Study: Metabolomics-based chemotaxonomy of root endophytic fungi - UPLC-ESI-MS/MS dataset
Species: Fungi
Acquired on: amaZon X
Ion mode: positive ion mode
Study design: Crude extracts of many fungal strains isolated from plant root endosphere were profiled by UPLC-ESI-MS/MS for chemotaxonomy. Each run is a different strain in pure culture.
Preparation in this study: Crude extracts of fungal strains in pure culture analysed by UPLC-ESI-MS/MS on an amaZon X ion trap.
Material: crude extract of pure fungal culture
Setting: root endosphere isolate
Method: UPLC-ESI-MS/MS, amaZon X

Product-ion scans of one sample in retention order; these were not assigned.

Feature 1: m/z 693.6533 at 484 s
m/z:280.0118; rel:22
m/z:375.9883; rel:77
m/z:378.0064; rel:31
m/z:633.9964; rel:201
m/z:634.9647; rel:53
m/z:635.9702; rel:87
m/z:649.0207; rel:1000
m/z:649.9917; rel:252
m/z:650.9930; rel:326
m/z:674.9891; rel:22
m/z:675.9391; rel:24

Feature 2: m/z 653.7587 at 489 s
m/z:226.9686; rel:43
m/z:271.0373; rel:72
m/z:273.0691; rel:231
m/z:299.0667; rel:512
m/z:300.0001; rel:93
m/z:301.0587; rel:395
m/z:302.0404; rel:56
m/z:336.9675; rel:65
m/z:437.1616; rel:126
m/z:577.0101; rel:46
m/z:601.0339; rel:66
m/z:602.2087; rel:53
m/z:609.0589; rel:483
m/z:610.0756; rel:201
m/z:610.9985; rel:215
m/z:612.9896; rel:44
m/z:622.9788; rel:45
m/z:633.9922; rel:81
m/z:634.2006; rel:48
m/z:635.0264; rel:1000
m/z:636.0005; rel:478
m/z:636.9948; rel:920

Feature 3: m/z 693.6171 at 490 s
m/z:337.0084; rel:130
m/z:338.0207; rel:26
m/z:339.0197; rel:180
m/z:357.9769; rel:29
m/z:358.9739; rel:112
m/z:376.0461; rel:86
m/z:377.9734; rel:32
m/z:621.1039; rel:29
m/z:633.0139; rel:34
m/z:633.9888; rel:146
m/z:634.9834; rel:110
m/z:636.0024; rel:85
m/z:649.0362; rel:1000
m/z:650.0262; rel:257
m/z:650.9940; rel:345
m/z:656.9811; rel:39
m/z:665.3323; rel:23
m/z:674.0822; rel:91
m/z:675.0433; rel:129
m/z:676.1016; rel:100
m/z:676.9579; rel:34
m/z:691.9914; rel:39

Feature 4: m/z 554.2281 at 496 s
m/z:238.0926; rel:1000
m/z:239.0789; rel:88
m/z:257.0204; rel:37
m/z:288.9673; rel:32
m/z:301.9265; rel:26
m/z:317.0297; rel:911
m/z:317.9783; rel:125
m/z:521.2538; rel:25
m/z:535.1656; rel:34
m/z:537.1112; rel:27
m/z:538.1342; rel:21

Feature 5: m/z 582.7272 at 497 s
m/z:184.0515; rel:1000
m/z:185.0222; rel:51
m/z:427.1335; rel:35
m/z:455.0531; rel:46
m/z:481.1731; rel:59
m/z:496.1265; rel:75
m/z:497.9854; rel:51
m/z:501.5848; rel:36
m/z:515.1003; rel:35
m/z:522.0724; rel:31
m/z:535.3419; rel:56
m/z:538.0085; rel:32
m/z:550.2013; rel:36
m/z:553.1923; rel:48
m/z:563.0770; rel:172
m/z:564.0781; rel:156
m/z:564.2966; rel:102
m/z:565.1150; rel:183
m/z:565.9318; rel:36
m/z:566.2606; rel:610
m/z:567.0648; rel:56
m/z:578.7104; rel:37

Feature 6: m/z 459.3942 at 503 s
m/z:273.2583; rel:34
m/z:281.2324; rel:38
m/z:285.1484; rel:69
m/z:297.1810; rel:38
m/z:299.0918; rel:61
m/z:309.1276; rel:45
m/z:315.1380; rel:57
m/z:327.1673; rel:82
m/z:353.2019; rel:53
m/z:395.2802; rel:320
m/z:396.3001; rel:90
m/z:399.2844; rel:46
m/z:405.2963; rel:64
m/z:411.2704; rel:108
m/z:413.2729; rel:116
m/z:414.2930; rel:65
m/z:423.2560; rel:156
m/z:424.3090; rel:35
m/z:429.3055; rel:167
m/z:430.2760; rel:37
m/z:441.2705; rel:1000
m/z:442.2829; rel:286

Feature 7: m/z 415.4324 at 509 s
m/z:115.0799; rel:34
m/z:119.1115; rel:1000
m/z:120.1300; rel:97
m/z:127.0911; rel:98
m/z:133.0507; rel:147
m/z:134.0557; rel:20
m/z:247.0249; rel:95
m/z:248.0693; rel:22
m/z:259.0348; rel:51
m/z:276.9929; rel:166
m/z:277.8404; rel:24
m/z:278.0081; rel:26
m/z:279.0422; rel:73
m/z:280.1497; rel:29
m/z:295.0573; rel:307
m/z:296.0922; rel:40
m/z:397.1267; rel:155
m/z:398.1684; rel:39

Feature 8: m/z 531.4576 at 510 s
m/z:169.0990; rel:115
m/z:195.0842; rel:265
m/z:205.1355; rel:153
m/z:217.0013; rel:88
m/z:220.1005; rel:161
m/z:235.1455; rel:565
m/z:236.1252; rel:104
m/z:243.0569; rel:230
m/z:261.0546; rel:97
m/z:279.0415; rel:86
m/z:307.0809; rel:916
m/z:308.1413; rel:112
m/z:336.9626; rel:126
m/z:397.1629; rel:355
m/z:398.1422; rel:183
m/z:411.1703; rel:1000
m/z:412.0863; rel:190
m/z:429.0406; rel:91
m/z:469.0772; rel:187
m/z:503.3050; rel:122
m/z:513.0634; rel:274
m/z:514.0881; rel:115

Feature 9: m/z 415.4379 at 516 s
m/z:115.0315; rel:21
m/z:119.1203; rel:1000
m/z:120.1299; rel:104
m/z:127.0638; rel:57
m/z:133.0703; rel:167
m/z:145.0641; rel:21
m/z:151.0662; rel:30
m/z:246.8455; rel:27
m/z:248.0193; rel:20
m/z:259.0466; rel:50
m/z:277.0890; rel:173
m/z:278.1482; rel:21
m/z:279.1672; rel:53
m/z:295.0307; rel:433
m/z:296.1161; rel:24
m/z:313.1478; rel:21
m/z:373.1910; rel:23
m/z:397.1459; rel:231
m/z:398.1481; rel:47

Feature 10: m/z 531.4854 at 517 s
m/z:195.0922; rel:82
m/z:320.9888; rel:89
m/z:335.0021; rel:157
m/z:337.0237; rel:945
m/z:338.0252; rel:151
m/z:339.0065; rel:276
m/z:415.0150; rel:767
m/z:416.0215; rel:164
m/z:416.9985; rel:305
m/z:429.0628; rel:272
m/z:431.0297; rel:76
m/z:433.0280; rel:110
m/z:453.0708; rel:257
m/z:455.0860; rel:80
m/z:471.0753; rel:1000
m/z:472.0696; rel:256
m/z:473.0805; rel:298
m/z:489.0619; rel:536
m/z:490.0586; rel:132
m/z:491.0084; rel:121
m/z:512.1997; rel:81
m/z:513.0632; rel:190

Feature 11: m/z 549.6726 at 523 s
m/z:337.0198; rel:163
m/z:349.0267; rel:47
m/z:389.0422; rel:145
m/z:390.9433; rel:49
m/z:405.0240; rel:47
m/z:429.0665; rel:85
m/z:433.0062; rel:205
m/z:434.0497; rel:48
m/z:435.0026; rel:58
m/z:445.0692; rel:1000
m/z:446.0383; rel:245
m/z:447.0257; rel:427
m/z:448.9763; rel:141
m/z:449.9559; rel:46
m/z:453.1476; rel:48
m/z:463.0394; rel:74
m/z:471.0901; rel:163
m/z:473.0640; rel:51
m/z:489.1256; rel:114
m/z:531.0538; rel:471
m/z:532.0747; rel:89
m/z:533.0507; rel:96

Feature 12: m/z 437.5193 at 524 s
m/z:229.0882; rel:58
m/z:255.1522; rel:86
m/z:269.0507; rel:51
m/z:270.2322; rel:69
m/z:303.0643; rel:1000
m/z:304.0532; rel:140
m/z:309.1272; rel:57
m/z:310.3658; rel:57
m/z:339.1401; rel:55
m/z:351.2397; rel:73
m/z:367.1439; rel:54
m/z:375.1447; rel:51
m/z:391.2074; rel:165
m/z:392.2002; rel:74
m/z:393.2054; rel:61
m/z:403.2390; rel:176
m/z:405.2133; rel:67
m/z:409.2000; rel:61
m/z:418.2818; rel:126
m/z:419.1960; rel:292
m/z:420.1068; rel:105
m/z:421.2351; rel:244

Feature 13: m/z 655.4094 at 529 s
m/z:339.0485; rel:1000
m/z:340.0612; rel:156
m/z:622.9739; rel:152
m/z:623.9870; rel:63
m/z:624.9804; rel:54
m/z:641.0286; rel:22
m/z:642.0095; rel:33

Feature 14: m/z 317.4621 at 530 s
m/z:257.0718; rel:312
m/z:258.0598; rel:25
m/z:273.0559; rel:26
m/z:275.0184; rel:31
m/z:282.2799; rel:99
m/z:284.0257; rel:39
m/z:285.0179; rel:118
m/z:286.0833; rel:54
m/z:286.9557; rel:25
m/z:289.0615; rel:35
m/z:300.2147; rel:76
m/z:300.9960; rel:29
m/z:302.0348; rel:1000
m/z:303.0776; rel:245
m/z:303.9908; rel:28

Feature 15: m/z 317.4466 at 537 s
m/z:101.0849; rel:21
m/z:241.9909; rel:29
m/z:257.0398; rel:244
m/z:258.0334; rel:33
m/z:270.1059; rel:49
m/z:271.0381; rel:21
m/z:274.0331; rel:35
m/z:275.0496; rel:27
m/z:282.2480; rel:51
m/z:284.0396; rel:40
m/z:285.0698; rel:156
m/z:286.0707; rel:58
m/z:289.1206; rel:46
m/z:298.2914; rel:39
m/z:299.1120; rel:40
m/z:300.2110; rel:36
m/z:300.9756; rel:51
m/z:302.0080; rel:1000
m/z:303.0603; rel:141

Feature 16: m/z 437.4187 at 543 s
m/z:179.1428; rel:33
m/z:236.0475; rel:36
m/z:259.0483; rel:35
m/z:278.0551; rel:33
m/z:295.0515; rel:37
m/z:303.0870; rel:1000
m/z:304.1310; rel:197
m/z:305.1608; rel:57
m/z:313.1812; rel:30
m/z:339.0508; rel:36
m/z:364.2213; rel:52
m/z:377.1256; rel:46
m/z:387.1960; rel:39
m/z:389.2058; rel:32
m/z:401.2128; rel:87
m/z:405.2270; rel:41
m/z:407.1385; rel:33
m/z:417.2441; rel:161
m/z:418.2341; rel:76
m/z:419.2246; rel:189
m/z:420.2573; rel:115
m/z:421.1688; rel:101

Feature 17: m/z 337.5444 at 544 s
m/z:189.0694; rel:42
m/z:235.2408; rel:46
m/z:255.1150; rel:96
m/z:273.0257; rel:224
m/z:274.0485; rel:131
m/z:276.9899; rel:232
m/z:277.9565; rel:65
m/z:279.0020; rel:108
m/z:290.9266; rel:47
m/z:292.0056; rel:48
m/z:300.9917; rel:170
m/z:302.0058; rel:445
m/z:302.9827; rel:117
m/z:304.9745; rel:540
m/z:305.9857; rel:134
m/z:306.9593; rel:67
m/z:317.9776; rel:58
m/z:319.0124; rel:89
m/z:321.0113; rel:106
m/z:321.9814; rel:1000
m/z:322.9138; rel:279
m/z:323.9633; rel:284

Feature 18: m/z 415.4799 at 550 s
m/z:117.0616; rel:21
m/z:119.1187; rel:1000
m/z:120.1144; rel:112
m/z:127.0441; rel:86
m/z:133.0695; rel:165
m/z:134.1634; rel:22
m/z:151.0886; rel:28
m/z:247.0281; rel:123
m/z:248.0590; rel:22
m/z:252.2323; rel:30
m/z:259.0547; rel:78
m/z:277.0818; rel:159
m/z:279.0643; rel:78
m/z:295.0580; rel:467
m/z:296.1230; rel:30
m/z:353.1625; rel:22
m/z:396.2507; rel:22
m/z:397.1385; rel:195
m/z:398.1312; rel:25
m/z:398.9846; rel:132

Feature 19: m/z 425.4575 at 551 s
m/z:175.2010; rel:91
m/z:229.1099; rel:97
m/z:257.1384; rel:93
m/z:281.1533; rel:118
m/z:283.0450; rel:121
m/z:289.1797; rel:97
m/z:301.1916; rel:112
m/z:307.1456; rel:147
m/z:309.1345; rel:125
m/z:319.1501; rel:147
m/z:323.2395; rel:101
m/z:324.2221; rel:79
m/z:325.1968; rel:133
m/z:337.1979; rel:234
m/z:338.2185; rel:107
m/z:353.2278; rel:134
m/z:354.1826; rel:316
m/z:379.2659; rel:116
m/z:389.2553; rel:446
m/z:406.2481; rel:297
m/z:407.2606; rel:1000
m/z:408.3278; rel:292

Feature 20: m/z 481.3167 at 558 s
m/z:240.1318; rel:48
m/z:439.1371; rel:32
m/z:446.1288; rel:20
m/z:449.2035; rel:41
m/z:450.2299; rel:41
m/z:451.2539; rel:1000
m/z:452.2386; rel:281
m/z:462.2288; rel:41
m/z:463.2186; rel:122
m/z:464.2742; rel:34

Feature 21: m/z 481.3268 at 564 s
m/z:216.1532; rel:93
m/z:240.1449; rel:87
m/z:294.2382; rel:114
m/z:337.2305; rel:93
m/z:338.1936; rel:154
m/z:339.2527; rel:778
m/z:346.1632; rel:229
m/z:367.1261; rel:145
m/z:403.2027; rel:144
m/z:404.2571; rel:87
m/z:409.3306; rel:184
m/z:420.0073; rel:104
m/z:423.1315; rel:101
m/z:434.2978; rel:112
m/z:437.2009; rel:197
m/z:451.2420; rel:791
m/z:452.2527; rel:255
m/z:462.1811; rel:457
m/z:463.2089; rel:1000
m/z:464.2819; rel:698
m/z:465.2318; rel:280
m/z:472.0870; rel:101

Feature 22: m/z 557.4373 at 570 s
m/z:219.0849; rel:142
m/z:221.1574; rel:73
m/z:237.1380; rel:296
m/z:239.1312; rel:70
m/z:302.9612; rel:75
m/z:316.9824; rel:197
m/z:318.0366; rel:52
m/z:318.9567; rel:147
m/z:319.9643; rel:66
m/z:320.9588; rel:1000
m/z:321.9568; rel:233
m/z:322.9673; rel:241
m/z:411.0984; rel:66
m/z:429.0631; rel:80
m/z:440.9551; rel:94
m/z:521.0790; rel:234
m/z:522.0093; rel:99
m/z:523.0990; rel:94
m/z:538.1375; rel:57
m/z:539.0872; rel:99
m/z:540.2177; rel:48
m/z:541.1440; rel:84

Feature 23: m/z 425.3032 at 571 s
m/z:211.1230; rel:92
m/z:251.1889; rel:108
m/z:265.1867; rel:193
m/z:283.1717; rel:67
m/z:293.1736; rel:153
m/z:294.1475; rel:66
m/z:301.1504; rel:65
m/z:305.1531; rel:115
m/z:307.1739; rel:102
m/z:319.1766; rel:150
m/z:320.2079; rel:80
m/z:337.2166; rel:94
m/z:379.1897; rel:76
m/z:389.2479; rel:698
m/z:390.2465; rel:125
m/z:396.3045; rel:174
m/z:397.3091; rel:156
m/z:405.2720; rel:246
m/z:406.2784; rel:108
m/z:407.2445; rel:1000
m/z:408.2799; rel:275
m/z:409.2168; rel:271

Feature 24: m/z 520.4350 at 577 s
m/z:184.0733; rel:330
m/z:336.9818; rel:31
m/z:339.0022; rel:21
m/z:340.1161; rel:26
m/z:457.0567; rel:23
m/z:459.1697; rel:31
m/z:475.0960; rel:32
m/z:476.1945; rel:28
m/z:483.2498; rel:21
m/z:501.1166; rel:72
m/z:502.3044; rel:1000
m/z:503.2913; rel:406
m/z:504.1388; rel:53

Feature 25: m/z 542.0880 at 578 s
m/z:184.0714; rel:1000
m/z:185.0338; rel:63
m/z:239.1843; rel:70
m/z:285.9668; rel:34
m/z:302.9975; rel:180
m/z:303.9810; rel:160
m/z:305.0170; rel:68
m/z:306.0580; rel:25
m/z:413.1823; rel:52
m/z:491.0203; rel:25
m/z:495.0746; rel:24
m/z:523.1619; rel:68
m/z:524.1892; rel:35

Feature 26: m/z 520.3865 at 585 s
m/z:184.0691; rel:61
m/z:265.0897; rel:57
m/z:338.9897; rel:102
m/z:376.1917; rel:54
m/z:423.3242; rel:53
m/z:445.1444; rel:56
m/z:457.1980; rel:73
m/z:459.1406; rel:67
m/z:465.2080; rel:92
m/z:466.2488; rel:61
m/z:467.2205; rel:61
m/z:468.2320; rel:53
m/z:476.1353; rel:51
m/z:483.1899; rel:411
m/z:484.2913; rel:289
m/z:485.2941; rel:291
m/z:486.2840; rel:104
m/z:493.1537; rel:75
m/z:501.1712; rel:410
m/z:502.2838; rel:1000
m/z:503.1316; rel:660
m/z:504.0271; rel:134

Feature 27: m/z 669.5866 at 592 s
m/z:273.0627; rel:178
m/z:331.0857; rel:116
m/z:565.0074; rel:128
m/z:574.9502; rel:75
m/z:591.0021; rel:232
m/z:591.9867; rel:72
m/z:593.0066; rel:348
m/z:594.0260; rel:76
m/z:594.9647; rel:88
m/z:607.0072; rel:198
m/z:608.0094; rel:131
m/z:608.9916; rel:368
m/z:609.9939; rel:81
m/z:611.0063; rel:161
m/z:618.9203; rel:189
m/z:625.0197; rel:105
m/z:636.9885; rel:675
m/z:637.9299; rel:187
m/z:638.9677; rel:231
m/z:650.9982; rel:1000
m/z:652.0035; rel:291
m/z:652.9565; rel:329

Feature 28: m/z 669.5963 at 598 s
m/z:273.0978; rel:167
m/z:298.9922; rel:104
m/z:332.1182; rel:144
m/z:337.0038; rel:135
m/z:564.9760; rel:117
m/z:576.9186; rel:148
m/z:590.9756; rel:242
m/z:592.9619; rel:332
m/z:594.9340; rel:188
m/z:607.1032; rel:293
m/z:608.0481; rel:448
m/z:609.0308; rel:533
m/z:610.0269; rel:195
m/z:610.9594; rel:160
m/z:618.9291; rel:149
m/z:625.0012; rel:106
m/z:636.9555; rel:926
m/z:637.9599; rel:274
m/z:638.9211; rel:187
m/z:650.9954; rel:1000
m/z:652.0468; rel:401
m/z:652.9561; rel:413

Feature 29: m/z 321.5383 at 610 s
m/z:110.0843; rel:52
m/z:131.0216; rel:34
m/z:183.9905; rel:67
m/z:184.2186; rel:35
m/z:228.9279; rel:37
m/z:234.0530; rel:56
m/z:240.9976; rel:45
m/z:243.1158; rel:106
m/z:257.0353; rel:68
m/z:258.0483; rel:224
m/z:260.8652; rel:33
m/z:267.9388; rel:73
m/z:285.1682; rel:116
m/z:286.0480; rel:1000
m/z:287.0098; rel:346
m/z:292.8638; rel:61
m/z:302.8389; rel:65
m/z:303.0720; rel:52
m/z:305.0743; rel:46
m/z:306.0763; rel:356
m/z:306.9030; rel:49
m/z:308.0187; rel:61

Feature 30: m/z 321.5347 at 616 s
m/z:165.0530; rel:82
m/z:189.9507; rel:141
m/z:223.8344; rel:56
m/z:233.0673; rel:63
m/z:252.9422; rel:56
m/z:257.0488; rel:302
m/z:258.1895; rel:71
m/z:268.1055; rel:132
m/z:285.0200; rel:235
m/z:286.0269; rel:1000
m/z:287.0858; rel:207
m/z:289.0805; rel:76
m/z:290.1273; rel:110
m/z:293.8804; rel:69
m/z:301.8971; rel:59
m/z:302.9357; rel:68
m/z:303.0923; rel:105
m/z:305.9861; rel:506
m/z:306.9706; rel:86
m/z:307.9908; rel:60
m/z:313.2407; rel:62
m/z:314.3344; rel:103
